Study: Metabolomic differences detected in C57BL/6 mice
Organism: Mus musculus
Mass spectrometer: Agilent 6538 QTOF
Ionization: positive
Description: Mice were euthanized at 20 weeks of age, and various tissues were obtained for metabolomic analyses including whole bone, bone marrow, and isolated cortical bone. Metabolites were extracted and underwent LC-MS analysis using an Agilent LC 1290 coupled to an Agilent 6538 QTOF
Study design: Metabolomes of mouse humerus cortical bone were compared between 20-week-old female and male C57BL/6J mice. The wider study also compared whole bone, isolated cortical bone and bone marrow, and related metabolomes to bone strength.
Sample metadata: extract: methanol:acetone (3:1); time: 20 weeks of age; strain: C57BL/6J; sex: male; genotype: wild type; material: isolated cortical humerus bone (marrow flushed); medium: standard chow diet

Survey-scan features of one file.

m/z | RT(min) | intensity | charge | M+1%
193.159 | 18.33 | 1.3e3 | - | -
126.957 | 18.35 | 2.7e3 | - | -
193.928 | 18.35 | 2.1e3 | - | -
178.024 | 18.37 | 1.8e3 | - | -
210.906 | 18.37 | 1.2e3 | - | -
245.095 | 18.40 | 1.4e3 | - | -
159.965 | 18.40 | 1.4e3 | - | -
120.078 | 18.40 | 1.3e3 | - | -
125.984 | 18.42 | 2.4e3 | - | -
210.901 | 18.42 | 1.3e3 | - | -
121.968 | 18.46 | 1.5e3 | - | -
139.959 | 18.49 | 1.2e3 | - | -
231.249 | 18.49 | 1.2e3 | - | -
220.932 | 18.51 | 1.9e3 | - | -
285.271 | 18.53 | 2.6e3 | - | -
150.912 | 18.53 | 1.9e3 | - | -
152.901 | 18.58 | 2.6e3 | - | -
172.861 | 18.58 | 1.9e3 | - | -
269.129 | 18.58 | 1.3e3 | - | -
144.990 | 18.58 | 1.2e3 | - | -
205.905 | 18.58 | 1.2e3 | - | -
285.276 | 18.60 | 2.5e3 | - | -
128.069 | 18.62 | 1.4e3 | - | -
230.884 | 18.65 | 5.7e3 | - | -
110.941 | 18.67 | 5.8e3 | - | -
138.097 | 18.67 | 2.5e3 | - | -
137.102 | 18.67 | 1.2e3 | - | -
246.857 | 18.69 | 3.7e3 | - | -
168.951 | 18.69 | 2.9e3 | - | -
111.943 | 18.69 | 2.6e3 | - | -
126.961 | 18.69 | 2.3e3 | - | -
293.202 | 18.69 | 1.4e3 | - | -
142.970 | 18.71 | 3.1e3 | - | -
226.948 | 18.71 | 1.9e3 | - | -
243.936 | 18.71 | 1.7e3 | - | -
105.008 | 18.71 | 1.6e3 | - | -
202.868 | 18.71 | 1.4e3 | - | -
256.261 | 18.71 | 1.2e3 | - | -
138.101 | 18.74 | 1.9e3 | - | -
1259.931 | 18.76 | 1.8e3 | - | -
156.135 | 18.76 | 1.2e3 | - | -
102.937 | 18.78 | 3.6e3 | - | -
161.981 | 18.78 | 2.2e3 | - | -
110.067 | 18.78 | 1.8e3 | - | -
204.884 | 18.78 | 1.5e3 | - | -
193.159 | 18.78 | 1.2e3 | - | -
120.010 | 18.78 | 1.2e3 | - | -
166.936 | 18.83 | 3.2e3 | - | -
158.972 | 18.83 | 2.5e3 | - | -
149.905 | 18.83 | 1.5e3 | - | -
172.856 | 18.85 | 2.7e3 | - | -
297.164 | 18.87 | 1.4e3 | - | -
137.106 | 18.89 | 1.2e3 | - | -
139.959 | 18.89 | 1.2e3 | - | -
137.962 | 18.92 | 3.4e3 | - | -
285.271 | 18.92 | 1.9e3 | - | -
217.857 | 18.92 | 1.2e3 | - | -
192.937 | 18.94 | 4.2e3 | - | -
134.891 | 18.94 | 2.5e3 | - | -
162.903 | 18.94 | 1.5e3 | - | -
114.955 | 18.96 | 4.6e3 | - | -
215.119 | 18.96 | 1.4e3 | - | -
258.247 | 18.96 | 1.3e3 | - | -
149.042 | 18.99 | 1.8e3 | - | -
413.261 | 19.01 | 2.8e3 | - | -
208.906 | 19.03 | 2.0e3 | - | -
305.154 | 19.03 | 1.4e3 | - | -
420.839 | 19.03 | 1.2e3 | - | -
137.102 | 19.03 | 1.2e3 | - | -
214.910 | 19.05 | 3.6e3 | - | -
143.995 | 19.05 | 1.4e3 | - | -
124.963 | 19.08 | 5.1e3 | - | -
244.915 | 19.08 | 3.4e3 | - | -
125.091 | 19.08 | 1.9e3 | - | -
105.008 | 19.08 | 1.4e3 | - | -
138.994 | 19.10 | 4.0e3 | - | -
231.905 | 19.12 | 1.4e3 | - | -
99.998 | 19.14 | 1.7e3 | - | -
239.234 | 19.17 | 1.4e3 | - | -
128.065 | 19.17 | 1.1e3 | - | -
128.948 | 19.24 | 4.1e3 | - | -
217.103 | 19.24 | 4.0e3 | - | -
285.276 | 19.24 | 2.1e3 | - | -
149.901 | 19.24 | 1.8e3 | - | -
116.973 | 19.26 | 4.3e3 | - | -
158.976 | 19.26 | 2.6e3 | - | -
178.024 | 19.26 | 1.8e3 | - | -
110.056 | 19.26 | 1.6e3 | - | -
240.958 | 19.26 | 1.3e3 | - | -
164.992 | 19.30 | 3.5e3 | - | -
1521.952 | 19.30 | 1.3e3 | - | -
150.912 | 19.33 | 1.9e3 | - | -
128.069 | 19.39 | 1.3e3 | - | -
245.095 | 19.42 | 1.7e3 | - | -
143.995 | 19.42 | 1.5e3 | - | -
250.174 | 19.42 | 1.3e3 | - | -
111.943 | 19.44 | 3.1e3 | - | -
168.951 | 19.44 | 2.8e3 | - | -
134.887 | 19.44 | 2.2e3 | - | -
105.008 | 19.44 | 1.9e3 | - | -
